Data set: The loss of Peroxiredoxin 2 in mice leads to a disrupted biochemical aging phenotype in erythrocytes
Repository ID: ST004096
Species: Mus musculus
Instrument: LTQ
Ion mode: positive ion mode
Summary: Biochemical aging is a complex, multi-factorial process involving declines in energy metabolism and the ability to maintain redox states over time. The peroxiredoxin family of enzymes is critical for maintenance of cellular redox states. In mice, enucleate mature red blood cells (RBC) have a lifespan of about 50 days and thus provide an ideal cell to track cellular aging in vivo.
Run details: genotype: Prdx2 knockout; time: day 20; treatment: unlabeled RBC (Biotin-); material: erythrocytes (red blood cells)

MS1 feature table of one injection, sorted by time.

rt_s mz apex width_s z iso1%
48 184.1 2.9e4 3 - -
48 252.1 1.6e4 3 - -
48 686.1 1.3e4 2 1 58
48 274.1 1.3e4 5 - -
49 246.1 7.2e4 4 - -
49 346.1 2.1e4 3 1 25
50 324.2 6.2e4 4 - -
50 306.1 1.1e4 4 - -
50 335.1 6.0e4 2 - -
50 430.9 4.2e4 3 1 18
50 175.1 3.2e4 4 - -
50 308.9 2.4e4 3 - -
50 330.1 1.7e4 4 - -
50 176.1 1.3e4 5 - -
50 229.1 1.2e4 13 - -
51 269.1 3.4e4 3 - -
51 292.0 3.4e4 3 1 31
51 308.2 1.1e4 3 - -
52 198.1 4.9e4 3 - -
52 177.1 1.2e4 4 - -
53 336.1 2.0e4 4 - -
53 391.0 1.5e4 19 - -
53 578.0 1.3e4 2 - -
53 279.1 2.6e4 8 - -
54 278.1 7.8e4 3 - -
54 245.1 2.3e4 3 - -
55 248.2 6.6e4 2 - -
56 249.1 2.8e4 3 1 28
56 136.1 2.3e4 3 - -
58 277.1 1.7e4 2 - -
58 174.1 1.4e4 6 - -
58 411.8 1.2e4 6 - -
58 231.1 4.2e4 2 - -
59 244.0 5.0e4 2 - -
59 146.1 1.7e4 3 - -
59 216.2 1.7e4 3 - -
59 257.2 1.4e4 3 - -
60 219.1 8.1e4 2 - -
60 484.3 4.5e4 4 1 31
60 202.0 2.8e4 4 - -
60 218.1 1.8e4 5 - -
60 274.1 1.6e4 2 - -
60 224.1 1.6e4 5 - -
60 240.1 1.4e4 3 - -
60 337.0 1.2e4 3 - -
60 133.1 3.0e4 3 - -
60 256.1 2.2e4 2 - -
60 411.3 1.7e4 7 - -
61 212.1 1.8e4 3 - -
61 260.1 1.1e4 2 - -
61 186.1 5.7e4 2 - -
61 394.5 4.6e4 3 - -
62 130.1 9.2e4 2 - -
62 178.0 1.9e4 12 - -
62 100.2 2.0e4 29 - -
63 428.0 3.9e4 11 1 28
63 409.2 2.8e4 2 - -
63 164.1 1.5e4 17 - -
63 452.0 1.1e4 2 - -
63 407.1 4.8e4 2 1 29
63 526.9 3.3e4 8 1 20
64 394.5 4.9e4 2 - -
65 195.9 2.1e4 8 - -
65 563.1 1.4e4 3 - -
65 535.2 2.8e4 1 1 42
65 275.9 2.1e4 3 - -
65 484.4 1.7e4 2 - -
65 243.2 1.6e4 3 - -
65 357.0 2.9e4 2 1 31
65 208.0 2.8e4 2 - -
65 192.0 2.8e4 2 - -
66 563.9 6.7e4 2 - -
66 158.2 6.0e4 2 - -
66 256.2 3.9e4 2 - -
66 230.0 3.5e4 3 - -
66 386.0 1.8e4 3 - -
66 694.8 7.5e4 2 1 20
66 226.2 3.4e4 2 - -
66 234.1 2.4e4 2 - -
66 370.2 1.5e4 4 - -
66 283.0 1.3e4 3 - -
66 285.0 1.1e4 4 - -
67 279.9 6.2e4 2 1 19
67 247.1 2.7e4 2 - -
67 221.9 2.5e4 4 - -
67 108.2 2.5e4 2 - -
67 265.4 1.7e4 3 - -
67 382.0 1.2e4 4 - -
67 175.1 3.2e4 2 - -
67 258.1 1.9e4 3 - -
67 607.9 1.6e4 2 - -
67 351.2 1.4e4 2 - -
67 367.8 1.2e4 3 - -
68 212.9 7.6e4 2 - -
68 212.2 3.2e4 3 - -
68 661.7 2.7e4 2 - -
68 579.5 1.9e4 2 - -
68 412.7 1.1e4 2 - -
68 547.0 5.4e4 2 1 51
68 191.1 3.0e4 3 - -
68 326.7 2.3e4 2 - -
68 343.0 1.8e4 2 1 32
68 286.9 1.6e4 1 - -
68 176.1 1.6e4 2 - -
68 258.8 1.6e4 2 - -
68 323.3 1.5e4 7 - -
68 272.2 1.2e4 2 - -
68 419.0 1.1e4 3 - -
69 169.1 9.0e4 14 - -
69 301.1 1.5e4 3 - -
69 252.0 1.2e4 5 - -
69 229.2 3.9e4 2 - -
69 411.0 1.2e4 4 - -
69 290.2 2.1e4 6 - -
69 392.9 1.9e4 1 - -
69 142.2 1.5e4 1 - -
69 671.0 1.5e4 3 - -
70 113.2 3.2e4 2 - -
70 701.5 2.4e4 2 - -
70 261.1 2.2e4 2 - -
70 391.9 1.8e4 1 - -
70 653.0 1.7e4 1 - -
70 372.1 1.1e4 2 - -
70 251.1 5.8e4 2 - -
70 292.2 4.1e4 2 1 30
70 701.0 1.5e4 2 - -
70 516.7 1.4e4 2 - -
70 244.4 1.2e4 2 - -
70 257.1 1.1e4 3 - -
70 443.1 2.1e4 1 - -
70 517.5 1.5e4 2 - -
70 112.1 1.2e4 4 - -
71 443.6 7.0e4 2 1 30
71 411.9 1.9e4 3 - -
71 273.0 1.7e4 2 - -
71 274.2 1.2e4 2 - -
72 394.5 5.0e4 2 - -
72 428.1 2.5e4 9 1 29
72 223.9 2.3e4 9 - -
73 744.0 1.9e4 3 1 42
73 215.1 1.7e4 8 - -
73 364.1 1.6e4 3 - -
73 197.0 3.6e4 5 - -
73 411.1 2.2e4 3 - -
73 289.1 1.1e4 4 - -
74 201.1 2.1e4 19 - -
74 349.0 6.8e4 2 1 16
74 332.6 8.8e4 2 1 10
74 412.1 1.9e4 3 - -
74 109.1 1.6e4 10 - -
75 383.1 6.2e4 2 1 22
75 247.1 1.9e4 4 - -
75 354.1 1.4e4 3 - -
75 323.6 1.3e4 2 - -
76 209.9 7.4e4 5 - -
76 205.1 3.8e4 10 - -
76 193.0 2.6e4 4 - -
76 212.1 1.6e4 7 - -
76 382.1 1.3e4 2 - -
76 352.2 1.7e4 2 1 27
76 410.3 1.6e4 10 - -
76 246.1 1.5e4 4 - -
76 231.0 1.5e4 4 - -
77 344.1 6.8e4 2 1 18
77 195.9 6.5e4 5 - -
77 121.1 3.0e4 3 - -
77 160.1 1.8e4 4 - -
77 330.0 1.1e4 10 - -
77 366.1 2.3e4 2 1 34
77 291.1 1.6e4 5 - -
77 276.1 4.2e4 2 1 19
77 116.2 1.7e4 15 - -
78 235.1 2.3e4 3 - -
78 237.1 1.1e4 5 - -
78 470.1 8.1e4 2 1 25
78 129.1 7.1e4 3 - -
78 138.3 6.6e4 3 - -
78 290.1 5.6e4 2 - -
78 360.2 5.2e4 2 1 18
78 145.1 4.9e4 3 - -
78 412.0 1.1e4 5 - -
78 191.1 1.1e4 5 - -
79 146.3 3.5e4 3 - -
79 194.1 1.6e4 6 - -
79 236.0 1.5e4 3 - -
79 216.2 1.1e4 9 - -
79 424.2 4.4e4 3 - -
79 167.0 4.4e4 13 - -
79 259.0 3.8e4 2 1 25
79 336.1 2.6e4 2 - -
79 274.1 2.3e4 3 - -
79 192.1 1.5e4 13 - -
79 698.1 1.5e4 2 1 29
80 181.1 7.9e4 22 - -
80 279.1 2.5e4 10 - -
80 162.1 2.4e4 5 - -
80 190.1 1.9e4 5 - -
80 161.1 1.1e4 13 - -
80 198.0 7.7e4 2 - -
80 385.1 2.2e4 3 - -
80 292.0 4.8e4 2 1 30
80 397.1 2.5e4 12 - -
80 372.2 2.5e4 2 - -
80 383.3 1.7e4 2 - -
80 413.1 1.6e4 2 - -
80 242.2 1.5e4 7 - -
80 425.1 1.3e4 4 - -
81 370.8 8.1e4 1 - -
81 639.6 5.6e4 2 - -
81 400.1 5.5e4 2 - -
81 366.1 4.7e4 1 1 29
81 126.2 2.5e4 6 - -
81 666.0 2.4e4 2 - -
81 651.2 2.2e4 1 - -
81 221.1 1.8e4 10 - -
81 335.4 1.2e4 2 - -
81 705.0 6.6e4 2 - -
81 705.9 5.1e4 2 - -
81 355.1 5.1e4 2 1 14
81 503.7 4.9e4 2 - -
81 579.8 4.4e4 2 - -
81 333.7 4.1e4 2 - -
81 320.1 4.1e4 2 - -
81 390.1 3.7e4 2 - -
81 336.6 3.3e4 2 - -
81 326.2 2.9e4 2 - -
81 399.5 2.4e4 3 - -
81 285.2 2.0e4 2 1 32
81 797.6 1.8e4 3 - -
81 382.0 1.8e4 3 - -
81 397.9 1.5e4 2 - -
81 338.1 1.4e4 3 - -
81 420.0 1.3e4 4 - -
81 475.9 1.1e4 3 - -
81 373.1 1.1e4 2 - -
81 401.4 1.1e4 6 - -
81 429.0 7.1e4 2 1 28
81 641.3 2.2e4 3 - -
81 245.2 2.1e4 2 - -
81 409.2 1.9e4 3 - -
81 580.3 1.6e4 3 - -
82 314.2 2.7e4 2 - -
82 315.0 2.0e4 2 - -
82 480.2 1.1e4 3 - -
82 122.2 1.4e4 8 - -
83 394.5 5.6e4 7 - -
83 344.3 1.5e4 2 - -
83 160.1 1.2e4 8 - -
83 269.2 1.2e4 2 - -
83 241.2 5.4e4 8 - -
83 329.2 2.5e4 2 - -
83 380.1 1.4e4 2 - -
84 388.2 8.4e4 2 1 41
84 262.1 4.4e4 2 1 16
84 204.1 2.1e4 8 - -
84 775.3 1.4e4 2 - -
84 233.2 1.2e4 7 - -
84 238.1 8.7e4 2 1 24
84 226.1 2.0e4 3 - -
85 205.1 3.4e4 9 - -
85 184.1 2.1e4 8 - -
85 224.0 2.1e4 9 - -
85 209.1 2.0e4 8 - -
85 328.2 1.5e4 4 - -
85 230.1 1.1e4 8 - -
85 232.0 1.7e4 5 - -
86 366.2 4.2e4 2 1 22
86 176.1 3.1e4 2 - -
86 212.1 1.5e4 8 - -
87 268.1 2.8e4 2 - -
87 192.1 1.6e4 18 - -
87 365.2 1.5e4 3 - -
87 412.0 1.1e4 3 1 38
88 525.9 1.5e4 1 - -
88 409.1 1.2e4 3 - -
88 100.2 3.1e4 20 - -
88 411.6 2.7e4 3 - -
89 121.1 4.6e4 8 - -
89 177.1 1.6e4 8 - -
89 144.2 1.4e4 5 - -
89 336.2 1.8e4 2 - -
89 380.1 1.1e4 5 - -
90 366.2 3.1e4 2 - -
90 271.9 1.5e4 2 - -
90 805.3 1.5e4 3 - -
90 113.2 1.3e4 10 - -
90 194.1 3.1e4 8 - -
90 589.8 3.0e4 3 - -
90 737.4 2.4e4 3 - -
90 265.1 2.1e4 2 - -
90 284.9 2.0e4 2 - -
90 535.8 1.9e4 3 - -
90 561.6 1.5e4 2 - -
90 805.9 1.4e4 4 - -
90 300.9 1.4e4 3 - -
91 265.9 4.5e4 2 - -
91 157.1 4.1e4 3 - -
91 302.9 2.0e4 2 - -
91 422.7 1.8e4 4 - -
91 322.0 1.4e4 3 - -
91 342.3 1.2e4 2 - -
91 529.1 8.2e4 4 - -
91 283.0 1.3e4 3 - -
92 411.2 2.6e4 3 1 39
93 216.2 1.6e4 2 - -
94 207.1 1.5e4 30 - -
94 410.0 1.1e4 5 - -
94 189.1 2.0e4 15 - -
94 122.2 1.3e4 7 - -
97 226.2 2.4e4 2 - -
97 162.1 2.4e4 18 - -
97 204.1 2.4e4 20 - -
97 205.1 3.0e4 20 - -
97 279.0 2.2e4 30 - -
98 645.2 5.0e4 2 1 19
98 329.4 1.4e4 3 - -
99 336.9 8.7e4 2 1 19
99 182.0 8.2e4 2 - -
99 187.0 3.5e4 4 - -
99 183.1 2.4e4 20 - -
99 411.8 1.8e4 9 - -
99 394.5 4.9e4 7 - -
99 350.2 1.4e4 2 - -
99 302.2 1.3e4 2 - -
99 410.3 1.1e4 4 - -
100 173.0 3.7e4 28 - -
100 352.2 3.5e4 2 1 23
100 285.0 1.1e4 2 - -
101 100.1 9.2e4 2 - -
101 422.1 2.3e4 3 - -
101 144.1 1.6e4 12 - -
101 540.1 1.3e4 2 - -
101 412.5 1.1e4 3 - -
102 134.2 4.0e4 5 - -
102 330.0 1.7e4 31 - -
102 376.7 1.4e4 3 - -
102 117.1 3.7e4 4 - -
103 461.2 1.7e4 2 1 18
103 243.1 1.2e4 3 - -
104 121.1 5.9e4 19 - -
104 240.1 4.5e4 2 - -
104 410.8 2.5e4 12 - -
104 367.2 1.5e4 2 1 32
105 491.1 2.3e4 2 1 20
105 267.1 2.3e4 2 - -
106 362.1 1.1e4 3 - -
106 411.7 2.3e4 4 - -
106 118.1 2.0e4 19 - -
107 278.3 1.6e4 10 - -
108 232.1 5.1e4 2 - -
108 191.1 2.6e4 2 - -
108 375.5 1.7e4 4 - -
108 376.5 1.1e4 4 - -
108 412.1 1.1e4 4 - -
109 105.1 2.5e4 4 - -
110 185.1 6.2e4 3 - -
110 417.3 1.3e4 5 - -
110 394.4 4.1e4 3 - -
110 302.3 3.6e4 2 1 33
110 805.0 1.4e4 2 - -
111 304.9 2.2e4 2 1 18
111 390.0 1.2e4 3 - -
111 343.9 1.2e4 3 - -
111 385.2 1.2e4 2 - -
111 393.0 1.1e4 9 - -
111 234.0 6.6e4 5 - -
111 368.2 3.5e4 2 - -
111 280.1 2.9e4 2 - -
111 369.2 1.9e4 4 - -
111 345.3 1.8e4 2 - -
111 287.0 1.7e4 3 - -
111 243.3 1.5e4 2 - -
111 342.2 1.1e4 5 - -
112 567.2 2.5e4 2 - -
112 259.1 1.1e4 9 - -
114 225.1 2.2e4 3 - -
114 419.3 1.6e4 5 - -
114 122.2 1.2e4 20 - -
114 392.1 1.1e4 3 - -
114 178.1 2.5e4 41 - -
114 101.2 2.3e4 15 - -
114 380.1 2.2e4 2 1 24
115 411.3 3.0e4 8 - -
115 469.1 1.5e4 2 1 22
116 475.1 2.1e4 2 1 29
116 410.6 2.2e4 11 - -
116 209.1 2.2e4 36 - -
117 224.0 1.9e4 22 - -
119 240.1 1.7e4 3 - -
119 246.0 1.6e4 12 - -
119 245.1 1.1e4 5 - -
119 231.1 6.2e4 2 - -
119 217.1 5.4e4 13 - -
119 192.1 1.3e4 21 - -
120 184.1 2.4e4 21 - -
120 142.2 1.1e4 22 - -
121 259.8 1.5e4 14 - -
121 422.1 1.4e4 3 - -
121 125.2 1.2e4 40 - -
122 170.1 4.2e4 3 - -
